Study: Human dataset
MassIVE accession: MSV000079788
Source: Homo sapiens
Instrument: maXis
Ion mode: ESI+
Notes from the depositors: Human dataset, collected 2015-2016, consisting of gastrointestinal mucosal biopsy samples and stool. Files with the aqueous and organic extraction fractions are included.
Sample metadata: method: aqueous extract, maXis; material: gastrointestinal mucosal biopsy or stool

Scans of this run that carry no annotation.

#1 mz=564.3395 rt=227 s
peak_mz = [102.052, 110.067, 115.080, 117.087, 120.075, 129.096, 131.064, 133.080, 134.082, 136.065, 141.096, 143.076, 175.088, 177.105, 178.109, 215.130, 218.144, 221.130, 239.141, 265.156, 309.178, 459.262, 503.291, 504.297, 529.305, 547.311, 548.315, 549.314]
int = [5, 4, 4, 5, 5, 5, 8, 100, 4, 5, 4, 4, 9, 55, 7, 5, 4, 12, 7, 6, 4, 6, 5, 4, 4, 23, 9, 4]

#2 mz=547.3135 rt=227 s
peak_mz = [102.049, 110.065, 120.075, 129.097, 130.046, 133.081, 134.083, 141.060, 143.110, 155.075, 157.129, 159.071, 171.106, 177.105, 185.087, 195.108, 197.117, 200.133, 207.105, 209.085, 213.079, 215.131, 226.110, 231.092, 244.119, 370.269, 401.130, 456.184]
int = [12, 11, 26, 100, 12, 72, 11, 11, 13, 12, 11, 15, 16, 25, 12, 17, 16, 18, 25, 11, 27, 17, 29, 12, 20, 12, 11, 24]

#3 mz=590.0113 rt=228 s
peak_mz = [102.050, 110.067, 120.076, 129.097, 133.080, 136.071, 143.039, 155.075, 169.056, 174.123, 177.099, 183.143, 185.048, 185.086, 187.066, 213.083, 219.084, 240.126, 241.068, 244.129, 257.153, 265.151, 319.653, 344.156, 393.165, 400.194, 472.262, 546.264]
int = [33, 41, 100, 82, 21, 31, 30, 34, 22, 27, 28, 21, 31, 24, 27, 23, 22, 27, 23, 21, 24, 22, 22, 20, 20, 22, 41, 27]

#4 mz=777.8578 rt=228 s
peak_mz = [102.049, 116.068, 120.077, 129.096, 130.061, 133.054, 143.113, 159.070, 170.037, 171.108, 201.117, 217.079, 227.058, 228.061, 235.109, 244.086, 245.066, 262.095, 288.107, 316.099, 317.163, 323.119, 336.144, 368.150, 387.134, 456.197, 520.167, 679.935]
int = [27, 30, 40, 50, 24, 34, 31, 23, 29, 28, 28, 24, 48, 37, 37, 26, 39, 37, 26, 100, 22, 22, 31, 28, 59, 22, 30, 22]

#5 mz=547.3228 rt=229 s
peak_mz = [102.055, 110.069, 112.072, 120.078, 129.099, 133.084, 134.084, 136.073, 141.099, 159.072, 177.109, 187.139, 197.126, 197.164, 201.116, 207.107, 209.087, 213.084, 215.132, 216.091, 226.112, 230.145, 240.128, 244.127, 327.193, 357.175, 456.197, 459.264]
int = [10, 11, 11, 16, 78, 100, 12, 16, 12, 11, 53, 24, 11, 12, 11, 17, 10, 14, 14, 12, 16, 11, 12, 21, 11, 10, 12, 10]

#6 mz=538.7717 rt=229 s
peak_mz = [102.051, 104.050, 110.068, 120.078, 129.100, 130.048, 130.101, 136.072, 169.099, 171.072, 173.087, 185.088, 199.106, 201.118, 209.092, 213.080, 216.129, 226.112, 240.130, 243.128, 244.124, 247.067, 256.122, 260.196, 284.114, 344.120, 344.224, 475.314]
int = [19, 15, 9, 17, 100, 12, 10, 11, 9, 10, 13, 11, 9, 8, 11, 29, 9, 28, 13, 8, 19, 8, 13, 11, 9, 15, 8, 9]

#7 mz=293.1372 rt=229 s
peak_mz = [100.987, 115.959, 124.987, 139.049, 141.046, 145.013, 152.053, 161.062, 163.024, 174.071, 184.080, 187.024, 189.040, 190.040, 196.081, 205.085, 207.048, 208.049, 218.092, 225.059, 227.097, 233.066, 234.069, 251.074, 259.081, 271.124, 277.090, 293.135]
int = [18, 14, 16, 21, 13, 100, 20, 33, 39, 42, 15, 24, 81, 19, 29, 47, 94, 14, 26, 12, 18, 71, 26, 34, 15, 50, 69, 79]

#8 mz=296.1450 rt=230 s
peak_mz = [95.061, 97.989, 100.989, 103.022, 107.087, 115.963, 131.018, 132.997, 133.047, 135.866, 137.076, 140.991, 141.068, 145.014, 149.007, 152.056, 160.006, 161.061, 162.064, 162.921, 206.014, 209.095, 227.092, 251.073, 252.077, 258.243, 278.101, 281.088]
int = [63, 48, 79, 61, 67, 57, 52, 57, 57, 51, 48, 65, 52, 63, 54, 60, 50, 94, 59, 52, 61, 57, 50, 100, 66, 55, 61, 50]

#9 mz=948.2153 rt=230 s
peak_mz = [129.102, 133.058, 143.117, 159.078, 187.069, 187.105, 215.099, 216.107, 217.080, 227.065, 229.117, 240.137, 245.077, 246.078, 258.107, 288.118, 289.119, 298.103, 301.150, 304.119, 316.112, 317.115, 318.115, 369.134, 387.150, 388.152, 486.220, 816.455]
int = [6, 12, 8, 5, 8, 5, 5, 5, 4, 39, 4, 6, 23, 4, 4, 17, 7, 5, 16, 6, 100, 9, 9, 5, 54, 9, 11, 5]

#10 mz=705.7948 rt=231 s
peak_mz = [102.053, 110.070, 120.079, 126.054, 129.101, 136.077, 141.099, 157.127, 171.110, 184.111, 185.090, 187.073, 187.140, 195.113, 198.085, 199.111, 207.110, 208.108, 209.091, 213.086, 226.118, 240.132, 244.127, 258.105, 329.179, 530.187, 569.254, 612.338]
int = [15, 31, 46, 14, 100, 16, 15, 15, 20, 14, 18, 16, 20, 24, 14, 16, 15, 15, 16, 34, 38, 29, 20, 14, 16, 22, 39, 15]

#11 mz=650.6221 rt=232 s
peak_mz = [110.070, 129.101, 130.060, 143.116, 147.112, 157.060, 170.100, 171.112, 171.146, 173.127, 181.058, 186.120, 189.088, 197.160, 201.119, 226.119, 230.156, 231.100, 235.111, 240.133, 244.166, 245.166, 257.196, 270.177, 283.136, 290.097, 324.144, 357.256]
int = [21, 100, 19, 96, 40, 18, 19, 60, 33, 39, 20, 28, 40, 23, 21, 27, 18, 23, 22, 24, 88, 32, 23, 29, 26, 18, 18, 19]

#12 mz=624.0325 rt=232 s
peak_mz = [477.988, 540.005, 558.016, 622.029]
int = [5, 10, 4, 100]

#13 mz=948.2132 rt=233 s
peak_mz = [136.062, 171.107, 187.066, 201.096, 212.106, 217.079, 227.066, 228.070, 245.075, 258.114, 288.118, 301.152, 316.112, 317.110, 328.154, 387.150, 388.148, 398.104, 403.202, 440.183, 456.212, 458.184, 486.217, 583.223, 622.245, 681.067, 764.498, 814.390]
int = [13, 27, 18, 14, 15, 18, 56, 23, 20, 13, 18, 15, 100, 13, 17, 41, 33, 15, 13, 13, 16, 14, 19, 12, 14, 13, 13, 13]

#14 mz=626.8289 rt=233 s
peak_mz = [102.053, 110.071, 115.084, 129.101, 136.075, 155.117, 157.133, 159.093, 174.091, 185.090, 185.130, 201.120, 217.081, 237.120, 238.124, 258.146, 265.118, 304.151, 334.137, 335.159, 393.976, 476.992, 483.240, 542.007, 560.015, 623.032, 624.032, 625.032]
int = [12, 12, 8, 12, 23, 7, 7, 11, 7, 9, 7, 12, 7, 50, 9, 8, 26, 14, 17, 9, 8, 9, 7, 8, 7, 23, 100, 19]

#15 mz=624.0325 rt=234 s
peak_mz = [477.990, 540.005, 622.029]
int = [5, 11, 100]

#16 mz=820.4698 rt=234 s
peak_mz = [129.101, 130.109, 167.082, 181.096, 198.121, 201.123, 226.118, 227.120, 228.170, 240.136, 244.132, 296.128, 301.188, 309.147, 325.186, 326.190, 356.106, 369.681, 426.191, 458.240, 513.264, 541.747, 688.891, 698.377, 706.889, 707.398, 707.897, 820.472]
int = [51, 20, 18, 21, 26, 20, 100, 27, 22, 21, 18, 20, 24, 23, 39, 35, 18, 21, 18, 18, 19, 18, 19, 25, 94, 48, 38, 77]

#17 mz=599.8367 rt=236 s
peak_mz = [110.072, 120.079, 127.086, 129.102, 130.085, 141.064, 143.116, 147.112, 155.081, 169.132, 171.112, 173.127, 189.090, 197.124, 198.088, 201.121, 211.139, 213.089, 226.115, 240.138, 248.160, 413.200, 414.206, 444.263, 492.291, 492.794, 521.783, 526.284]
int = [28, 61, 49, 91, 29, 27, 37, 37, 96, 70, 29, 28, 31, 34, 31, 29, 27, 29, 64, 40, 56, 52, 32, 27, 100, 44, 26, 37]

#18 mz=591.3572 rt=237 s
peak_mz = [89.059, 104.054, 110.070, 120.079, 129.102, 133.085, 134.087, 147.113, 155.084, 159.113, 175.093, 175.116, 177.111, 185.131, 190.058, 201.126, 207.112, 218.145, 221.136, 226.120, 235.106, 240.136, 244.127, 326.162, 328.168, 329.148, 355.151, 591.359]
int = [7, 6, 7, 13, 12, 100, 8, 6, 8, 6, 12, 9, 42, 6, 6, 8, 6, 6, 8, 11, 6, 7, 6, 6, 6, 7, 6, 10]

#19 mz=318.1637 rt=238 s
peak_mz = [103.052, 132.083, 139.004, 145.012, 149.012, 154.053, 163.027, 164.052, 164.998, 169.005, 175.143, 183.073, 191.112, 196.105, 213.098, 231.022, 233.069, 234.071, 237.067, 238.115, 244.171, 271.091, 277.096, 294.148, 299.070, 300.888, 315.156, 316.157]
int = [58, 54, 49, 92, 50, 50, 61, 53, 63, 50, 60, 100, 50, 59, 83, 56, 65, 52, 50, 61, 56, 54, 81, 75, 57, 55, 53, 62]

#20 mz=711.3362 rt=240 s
peak_mz = [104.052, 110.070, 120.079, 129.102, 167.083, 191.119, 201.120, 213.080, 219.113, 226.123, 241.077, 258.149, 266.148, 268.165, 288.131, 289.139, 306.142, 320.154, 365.148, 373.168, 374.114, 377.178, 433.204, 484.197, 502.204, 504.214, 615.309, 711.328]
int = [13, 20, 100, 38, 11, 10, 16, 11, 11, 11, 12, 12, 10, 11, 57, 12, 29, 14, 13, 11, 11, 10, 11, 12, 26, 11, 13, 12]

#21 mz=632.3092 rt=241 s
peak_mz = [110.070, 120.079, 129.100, 136.074, 141.102, 167.082, 181.131, 199.108, 213.086, 219.081, 226.118, 227.098, 235.121, 237.128, 270.109, 286.136, 290.155, 297.159, 298.177, 313.109, 352.148, 383.161, 416.218, 427.249, 456.271, 500.300, 501.303, 534.264]
int = [44, 33, 84, 100, 22, 22, 22, 33, 20, 19, 22, 39, 23, 28, 24, 27, 20, 20, 21, 20, 30, 20, 44, 26, 29, 26, 26, 21]

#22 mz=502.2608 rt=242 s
peak_mz = [110.071, 120.079, 129.101, 130.106, 141.101, 157.132, 159.077, 162.095, 169.133, 173.127, 175.117, 187.070, 197.127, 198.123, 199.101, 203.081, 207.110, 209.089, 213.086, 226.118, 244.124, 252.113, 270.180, 302.155, 359.193, 369.150, 459.329, 478.225]
int = [22, 32, 100, 18, 17, 19, 30, 18, 18, 27, 17, 41, 28, 17, 17, 19, 36, 26, 38, 41, 34, 19, 20, 20, 20, 18, 19, 19]

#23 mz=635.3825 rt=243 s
peak_mz = [104.053, 110.071, 113.069, 120.079, 129.101, 131.067, 133.085, 145.098, 159.073, 171.076, 175.122, 177.111, 185.096, 195.110, 198.128, 213.084, 221.132, 227.100, 258.116, 267.107, 283.170, 288.141, 382.187, 430.660, 501.280, 503.080, 560.278, 571.318]
int = [9, 37, 13, 16, 14, 12, 100, 12, 11, 13, 9, 52, 15, 16, 10, 11, 15, 13, 12, 11, 12, 9, 9, 9, 9, 10, 10, 9]

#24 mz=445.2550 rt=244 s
peak_mz = [110.070, 120.080, 127.086, 129.101, 130.085, 130.103, 141.107, 143.080, 147.113, 155.078, 156.081, 173.089, 173.128, 178.133, 181.133, 185.089, 187.108, 191.081, 201.119, 213.084, 223.154, 226.154, 233.136, 283.175, 286.129, 330.128, 379.236, 427.179]
int = [34, 38, 19, 100, 27, 16, 14, 90, 20, 16, 14, 30, 23, 21, 14, 26, 39, 26, 45, 31, 50, 35, 14, 27, 14, 20, 15, 26]

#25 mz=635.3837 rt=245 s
peak_mz = [110.070, 120.078, 129.100, 133.085, 136.075, 167.080, 175.065, 175.095, 177.111, 180.108, 183.150, 186.122, 187.104, 200.139, 201.124, 221.143, 227.105, 235.114, 258.097, 265.162, 323.168, 324.148, 352.164, 404.220, 418.185, 449.743, 500.296, 603.280]
int = [28, 22, 65, 100, 27, 19, 17, 23, 70, 18, 27, 24, 22, 18, 27, 27, 23, 19, 21, 18, 19, 22, 19, 22, 19, 22, 18, 19]

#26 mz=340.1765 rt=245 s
peak_mz = [95.059, 116.069, 124.978, 133.092, 137.964, 149.027, 149.136, 163.027, 171.045, 177.107, 181.030, 189.035, 203.103, 207.054, 207.083, 237.944, 239.089, 240.958, 251.091, 259.168, 265.889, 271.134, 283.155, 302.885, 328.846, 337.676, 338.135, 340.178]
int = [68, 82, 67, 73, 74, 79, 88, 79, 69, 69, 79, 85, 100, 69, 67, 71, 68, 64, 74, 85, 76, 76, 65, 69, 64, 83, 83, 85]

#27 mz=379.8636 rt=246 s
peak_mz = [103.053, 104.054, 105.058, 120.080, 121.084, 129.101, 130.086, 141.100, 147.112, 166.085, 167.080, 184.142, 195.109, 199.105, 200.140, 201.065, 215.118, 218.096, 225.106, 227.103, 229.063, 242.181, 260.198, 270.121, 272.129, 276.172, 294.178, 331.211]
int = [30, 38, 11, 100, 22, 71, 16, 14, 22, 15, 24, 11, 11, 33, 23, 14, 11, 16, 13, 25, 10, 12, 14, 12, 10, 13, 11, 12]

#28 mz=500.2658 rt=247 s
peak_mz = [102.056, 110.068, 120.079, 129.101, 130.087, 136.074, 141.104, 147.112, 173.128, 183.066, 185.096, 186.126, 187.143, 201.119, 211.144, 212.094, 223.159, 229.115, 283.144, 284.079, 294.165, 311.146, 312.132, 363.196, 367.159, 385.210, 414.309, 451.178]
int = [27, 26, 31, 41, 26, 100, 18, 47, 42, 20, 18, 30, 30, 59, 24, 24, 18, 21, 22, 23, 20, 18, 18, 21, 19, 22, 18, 19]

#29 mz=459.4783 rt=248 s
peak_mz = [110.071, 119.049, 120.080, 129.102, 130.085, 136.075, 137.078, 147.112, 162.101, 166.060, 174.090, 192.100, 195.087, 200.101, 207.122, 212.116, 225.098, 235.117, 236.118, 237.122, 238.124, 246.180, 257.139, 282.119, 283.142, 285.133, 382.148, 400.159]
int = [100, 7, 46, 10, 12, 92, 11, 12, 10, 25, 12, 14, 9, 7, 15, 8, 7, 40, 6, 59, 10, 8, 15, 7, 12, 14, 7, 11]

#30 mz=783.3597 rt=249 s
peak_mz = [102.053, 110.069, 129.101, 130.106, 139.085, 171.111, 184.104, 209.097, 213.083, 226.116, 226.155, 235.110, 237.125, 244.128, 245.128, 262.136, 263.141, 297.153, 344.131, 355.210, 410.212, 436.172, 496.238, 530.191, 531.199, 598.301, 737.350, 783.361]
int = [11, 10, 100, 18, 10, 10, 14, 16, 13, 62, 12, 14, 13, 48, 11, 18, 9, 10, 10, 10, 9, 9, 13, 13, 12, 10, 9, 30]

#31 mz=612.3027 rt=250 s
peak_mz = [110.070, 120.079, 129.101, 130.085, 136.075, 147.111, 162.101, 166.059, 174.090, 192.102, 207.122, 235.117, 236.121, 237.122, 238.124, 246.179, 257.138, 265.116, 283.142, 285.134, 382.185, 497.210, 589.328]
int = [34, 17, 7, 8, 18, 6, 6, 10, 5, 6, 8, 25, 5, 100, 14, 6, 8, 21, 4, 7, 6, 6, 6]

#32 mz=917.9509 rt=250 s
peak_mz = [120.079, 121.084, 129.100, 147.115, 166.059, 169.095, 198.092, 207.124, 216.132, 235.118, 237.124, 238.123, 246.178, 265.116, 370.175, 370.863, 412.185, 497.210, 663.328, 669.754, 711.857, 712.360, 712.861, 726.370, 785.890, 796.893, 915.908, 917.952]
int = [22, 24, 36, 39, 26, 24, 24, 33, 23, 61, 80, 25, 25, 100, 24, 19, 37, 22, 27, 20, 47, 54, 26, 34, 45, 19, 20, 57]

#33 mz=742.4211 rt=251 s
peak_mz = [102.052, 129.102, 183.112, 185.163, 201.121, 205.117, 206.116, 226.118, 228.169, 229.115, 230.120, 325.185, 326.184, 328.181, 447.248, 495.251, 513.275, 517.302, 517.803, 526.312, 526.807, 552.345, 575.843, 626.870, 639.371, 640.367, 640.863, 740.424]
int = [31, 100, 46, 28, 53, 53, 26, 50, 47, 85, 24, 60, 28, 21, 22, 33, 26, 47, 33, 26, 23, 29, 34, 27, 24, 50, 39, 23]

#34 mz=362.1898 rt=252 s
peak_mz = [117.059, 123.076, 144.079, 148.058, 159.093, 169.077, 170.089, 173.126, 177.063, 177.108, 182.122, 183.080, 205.037, 213.130, 226.060, 231.061, 233.079, 234.071, 236.101, 239.110, 240.116, 247.976, 251.073, 272.057, 317.146, 345.851, 359.684, 362.188]
int = [20, 18, 22, 20, 33, 34, 20, 19, 18, 31, 24, 19, 18, 18, 18, 19, 21, 18, 21, 22, 19, 19, 20, 20, 19, 23, 35, 100]

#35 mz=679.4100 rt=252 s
peak_mz = [110.070, 129.067, 129.101, 133.084, 136.076, 147.076, 157.064, 171.108, 175.096, 177.112, 186.121, 187.147, 201.120, 229.115, 240.140, 252.107, 268.137, 269.127, 272.136, 303.123, 316.125, 324.162, 325.148, 395.186, 398.275, 420.209, 557.278, 622.029]
int = [50, 27, 100, 58, 33, 26, 25, 27, 26, 35, 24, 26, 26, 36, 27, 26, 28, 25, 28, 24, 25, 31, 26, 26, 27, 30, 25, 25]

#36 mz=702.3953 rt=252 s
peak_mz = [110.031, 110.068, 120.080, 129.101, 130.069, 136.075, 147.111, 159.077, 173.125, 183.147, 187.101, 187.141, 198.088, 209.153, 226.152, 227.097, 256.134, 349.201, 355.199, 387.190, 444.195, 486.258, 533.231, 600.243, 622.020, 624.276, 668.329, 702.395]
int = [9, 12, 12, 14, 10, 12, 10, 9, 9, 12, 10, 9, 9, 9, 19, 9, 9, 18, 10, 11, 10, 9, 10, 12, 9, 9, 9, 100]

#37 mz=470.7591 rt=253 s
peak_mz = [103.053, 120.080, 121.083, 129.101, 130.085, 147.111, 155.081, 162.089, 171.112, 181.095, 185.091, 199.105, 207.111, 230.146, 233.163, 234.169, 245.128, 248.158, 249.160, 261.160, 282.144, 349.207, 359.193, 428.250, 446.260, 447.262]
int = [4, 100, 13, 9, 9, 13, 4, 4, 10, 11, 4, 10, 14, 7, 26, 5, 4, 22, 5, 6, 8, 11, 4, 6, 24, 5]

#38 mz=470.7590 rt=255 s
peak_mz = [93.043, 110.070, 120.080, 127.088, 129.102, 136.076, 147.107, 156.076, 162.024, 181.097, 187.107, 187.151, 201.120, 207.110, 233.164, 248.164, 264.137, 274.186, 282.142, 296.200, 300.150, 355.159, 373.167, 382.207, 402.228, 428.263, 429.172, 446.254]
int = [15, 33, 100, 27, 49, 27, 23, 16, 14, 23, 35, 16, 20, 22, 26, 25, 14, 31, 22, 16, 17, 17, 19, 20, 18, 16, 15, 41]

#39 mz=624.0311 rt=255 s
peak_mz = [393.968, 477.987, 540.004, 622.029]
int = [4, 5, 14, 100]

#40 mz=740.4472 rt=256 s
peak_mz = [89.060, 110.066, 120.082, 129.099, 130.062, 133.082, 134.086, 157.091, 167.079, 169.091, 175.090, 177.108, 178.109, 186.081, 221.132, 244.125, 265.110, 265.158, 267.166, 312.150, 314.177, 343.136, 353.208, 397.220, 586.798, 723.423, 724.424, 740.448]
int = [11, 18, 8, 25, 8, 100, 10, 8, 10, 9, 13, 52, 10, 9, 17, 9, 8, 15, 8, 8, 8, 8, 10, 8, 9, 23, 16, 23]

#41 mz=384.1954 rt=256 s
peak_mz = [113.974, 133.084, 142.033, 142.084, 174.069, 177.106, 178.110, 189.035, 196.081, 199.089, 207.044, 207.087, 211.146, 221.126, 228.096, 233.066, 234.076, 245.059, 262.112, 264.146, 266.101, 278.087, 295.189, 301.921, 337.175, 381.181, 382.184, 384.194]
int = [6, 9, 7, 6, 9, 18, 8, 10, 8, 8, 9, 8, 7, 9, 7, 10, 9, 6, 6, 6, 7, 10, 6, 6, 7, 8, 12, 100]

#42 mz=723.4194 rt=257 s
peak_mz = [102.052, 110.071, 117.089, 120.076, 129.099, 131.067, 133.082, 136.071, 143.112, 146.085, 167.088, 173.125, 177.110, 183.142, 199.102, 214.114, 229.113, 231.114, 263.130, 270.105, 292.120, 299.129, 309.183, 327.182, 344.199, 347.166, 348.158, 530.203]
int = [18, 35, 23, 16, 36, 16, 100, 13, 15, 15, 14, 17, 35, 33, 16, 15, 18, 17, 14, 17, 14, 20, 18, 14, 16, 16, 14, 14]

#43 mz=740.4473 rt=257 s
peak_mz = [89.056, 110.069, 120.076, 129.098, 133.082, 134.084, 155.078, 159.073, 161.112, 169.053, 176.093, 177.107, 185.087, 187.135, 200.137, 201.107, 213.081, 221.133, 222.137, 223.136, 240.128, 309.180, 329.207, 373.179, 634.269, 723.418, 724.421, 740.454]
int = [6, 11, 7, 16, 100, 10, 7, 9, 9, 6, 7, 51, 10, 6, 9, 7, 9, 18, 9, 6, 6, 10, 6, 6, 6, 21, 13, 12]

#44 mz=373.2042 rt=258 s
peak_mz = [102.066, 112.074, 117.054, 120.078, 121.040, 133.079, 153.082, 161.005, 166.076, 177.108, 194.947, 199.086, 203.065, 207.007, 210.110, 216.085, 219.865, 242.158, 261.083, 267.933, 279.831, 291.926, 312.941, 316.669, 327.845, 351.963, 358.173, 371.039]
int = [38, 36, 34, 36, 38, 49, 44, 34, 44, 100, 33, 54, 34, 34, 43, 41, 34, 34, 35, 44, 40, 38, 51, 35, 34, 34, 48, 34]

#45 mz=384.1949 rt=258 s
peak_mz = [110.069, 112.072, 114.101, 133.082, 156.074, 159.099, 163.027, 175.000, 177.105, 178.108, 178.879, 185.130, 186.941, 189.040, 205.127, 259.249, 266.169, 283.076, 288.979, 296.184, 300.221, 307.985, 313.195, 331.202, 356.947, 359.672, 382.207, 384.193]
int = [27, 27, 31, 54, 56, 35, 27, 27, 37, 28, 27, 30, 30, 32, 91, 28, 26, 36, 29, 28, 28, 28, 26, 27, 28, 27, 27, 100]

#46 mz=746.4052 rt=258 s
peak_mz = [110.070, 129.098, 136.070, 145.058, 169.091, 173.091, 183.107, 183.144, 185.086, 186.082, 189.084, 199.101, 201.113, 209.086, 226.109, 243.104, 255.051, 283.135, 299.137, 312.149, 330.197, 359.133, 412.203, 430.399, 598.970, 689.118, 741.329, 746.403]
int = [25, 32, 20, 17, 29, 15, 16, 18, 18, 25, 16, 22, 15, 15, 29, 34, 15, 18, 17, 16, 23, 19, 17, 23, 15, 16, 17, 100]

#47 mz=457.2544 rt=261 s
peak_mz = [110.071, 120.079, 127.085, 129.101, 143.079, 144.084, 147.110, 155.080, 168.111, 178.130, 181.133, 183.149, 185.092, 191.083, 192.081, 201.121, 213.084, 223.154, 226.157, 235.109, 251.151, 263.100, 283.173, 354.251, 366.178, 382.248, 411.265, 453.796]
int = [88, 44, 20, 94, 100, 22, 28, 26, 21, 21, 21, 21, 49, 70, 26, 33, 52, 32, 43, 60, 51, 61, 49, 30, 28, 28, 21, 22]

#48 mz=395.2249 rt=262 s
peak_mz = [120.081, 129.099, 131.069, 133.084, 134.091, 139.047, 143.079, 144.074, 146.090, 156.070, 173.066, 177.111, 191.079, 197.058, 221.131, 235.104, 263.104, 267.112, 267.153, 281.352, 287.142, 305.147, 331.173, 335.235, 347.169, 375.209, 382.238, 391.191]
int = [32, 20, 12, 100, 15, 9, 18, 17, 9, 9, 9, 49, 11, 10, 13, 11, 9, 8, 9, 9, 10, 11, 12, 9, 10, 13, 9, 9]

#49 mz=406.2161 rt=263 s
peak_mz = [110.070, 120.083, 130.081, 133.085, 144.074, 172.115, 177.111, 189.043, 207.053, 217.133, 221.142, 233.065, 234.074, 247.139, 259.112, 277.092, 283.179, 304.170, 325.107, 347.164, 381.741, 382.193, 403.206, 403.708, 404.168, 404.208, 404.716, 406.217]
int = [3, 3, 3, 7, 6, 6, 9, 4, 4, 4, 3, 6, 3, 5, 3, 3, 3, 4, 4, 3, 3, 3, 4, 5, 3, 6, 3, 100]

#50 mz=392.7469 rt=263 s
peak_mz = [102.067, 111.072, 116.069, 124.080, 131.075, 133.085, 134.088, 135.102, 147.118, 149.025, 155.093, 157.060, 159.102, 166.085, 175.093, 177.110, 178.115, 189.098, 195.113, 199.094, 211.040, 253.041, 261.124, 299.136, 310.918, 312.192, 331.173, 373.306]
int = [34, 19, 22, 30, 15, 86, 47, 15, 15, 26, 18, 15, 17, 28, 18, 100, 27, 17, 16, 31, 22, 16, 25, 16, 16, 16, 23, 18]

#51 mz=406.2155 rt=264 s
peak_mz = [102.055, 110.069, 115.051, 120.079, 133.083, 138.066, 141.103, 144.075, 147.110, 169.036, 171.110, 172.114, 177.109, 199.087, 224.115, 225.052, 233.072, 281.089, 284.106, 304.159, 319.190, 341.240, 356.230, 379.670, 381.225, 395.696, 403.703, 406.215]
int = [17, 31, 17, 25, 38, 22, 18, 17, 24, 19, 16, 28, 26, 18, 17, 17, 18, 18, 16, 18, 24, 19, 20, 23, 18, 17, 23, 100]
